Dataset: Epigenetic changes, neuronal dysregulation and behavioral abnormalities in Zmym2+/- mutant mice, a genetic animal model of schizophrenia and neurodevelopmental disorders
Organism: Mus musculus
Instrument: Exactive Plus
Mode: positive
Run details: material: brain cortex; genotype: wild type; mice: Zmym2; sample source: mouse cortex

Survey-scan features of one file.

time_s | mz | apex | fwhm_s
393 | 397.379 | 1.3e5 | 4
393 | 505.388 | 1.1e5 | 5
393 | 282.279 | 8.9e4 | 5
394 | 445.302 | 7.3e4 | 3
394 | 778.632 | 4.8e5 | 9
394 | 288.922 | 1.4e5 | 65
394 | 690.601 | 1.0e5 | 4
394 | 396.395 | 4.7e5 | 4
394 | 371.391 | 4.1e5 | 4
394 | 347.295 | 1.9e5 | 3
394 | 422.294 | 1.1e5 | 4
395 | 780.638 | 1.2e5 | 7
395 | 624.519 | 1.1e5 | 7
395 | 364.321 | 1.0e5 | 4
395 | 413.327 | 7.9e4 | 5
395 | 483.377 | 7.0e4 | 2
395 | 746.664 | 7.0e5 | 3
395 | 519.404 | 7.0e4 | 3
396 | 795.669 | 2.5e5 | 2
396 | 425.303 | 2.3e5 | 3
396 | 729.404 | 1.1e5 | 3
396 | 418.389 | 7.4e5 | 3
396 | 644.426 | 4.5e5 | 3
396 | 435.345 | 1.2e5 | 6
396 | 471.299 | 7.3e4 | 3
396 | 827.638 | 2.5e5 | 4
396 | 295.300 | 1.3e5 | 3
397 | 478.178 | 1.5e5 | 3
397 | 371.101 | 8.7e4 | 6
398 | 477.369 | 5.8e5 | 11
399 | 512.504 | 4.4e5 | 4
399 | 518.421 | 9.8e4 | 8
399 | 435.383 | 9.8e4 | 6
399 | 492.405 | 7.6e4 | 10
399 | 421.322 | 5.7e5 | 10
399 | 453.394 | 2.8e5 | 5
399 | 420.383 | 1.1e5 | 3
399 | 411.384 | 1.1e5 | 10
399 | 859.607 | 2.0e5 | 7
399 | 458.275 | 8.8e4 | 9
400 | 443.304 | 2.6e5 | 9
400 | 628.195 | 2.1e5 | 4
400 | 478.373 | 1.8e5 | 10
400 | 293.175 | 1.1e5 | 10
400 | 411.362 | 7.4e4 | 3
400 | 654.380 | 2.8e5 | 10
400 | 423.345 | 1.5e5 | 5
401 | 860.610 | 1.2e5 | 7
402 | 457.272 | 2.6e5 | 10
402 | 568.193 | 1.2e5 | 4
402 | 655.384 | 1.2e5 | 10
402 | 525.451 | 1.0e5 | 26
403 | 275.164 | 1.3e5 | 9
403 | 445.409 | 7.5e4 | 10
404 | 425.339 | 4.9e5 | 4
404 | 464.432 | 1.2e5 | 3
404 | 638.423 | 9.9e4 | 3
404 | 508.459 | 9.2e4 | 4
404 | 385.347 | 1.7e5 | 4
404 | 400.352 | 8.4e4 | 9
405 | 420.405 | 1.3e5 | 3
406 | 359.353 | 7.1e4 | 4
406 | 376.378 | 7.0e4 | 4
406 | 444.405 | 2.4e5 | 14
406 | 413.410 | 1.3e5 | 3
406 | 404.350 | 1.1e5 | 3
406 | 326.342 | 8.1e4 | 3
408 | 580.435 | 1.6e5 | 3
409 | 252.045 | 9.5e4 | 48
412 | 652.438 | 2.2e5 | 3
412 | 399.362 | 1.6e5 | 3
412 | 416.389 | 8.7e4 | 3
413 | 434.335 | 1.2e5 | 11
414 | 455.313 | 1.6e5 | 10
414 | 433.331 | 3.7e5 | 12
414 | 464.374 | 9.1e4 | 10
416 | 423.345 | 1.2e5 | 5
417 | 399.347 | 4.9e5 | 4
418 | 498.452 | 1.3e5 | 16
418 | 449.399 | 8.1e4 | 5
418 | 381.337 | 8.9e4 | 6
418 | 425.399 | 8.0e4 | 10
419 | 467.410 | 2.3e5 | 5
419 | 582.509 | 1.2e5 | 67
419 | 413.363 | 1.5e5 | 7
419 | 367.336 | 2.2e5 | 3
421 | 458.421 | 2.5e5 | 13
424 | 405.314 | 1.0e5 | 3
425 | 383.331 | 5.6e5 | 3
425 | 446.421 | 1.6e5 | 4
425 | 438.364 | 1.4e5 | 4
425 | 414.394 | 8.6e4 | 6
426 | 383.352 | 5.8e5 | 5
426 | 437.361 | 5.2e5 | 5
426 | 405.334 | 2.6e5 | 5
426 | 400.379 | 2.5e5 | 5
426 | 397.368 | 2.0e5 | 6
426 | 362.339 | 4.5e5 | 3
426 | 934.641 | 2.5e5 | 3
427 | 371.400 | 2.5e5 | 4
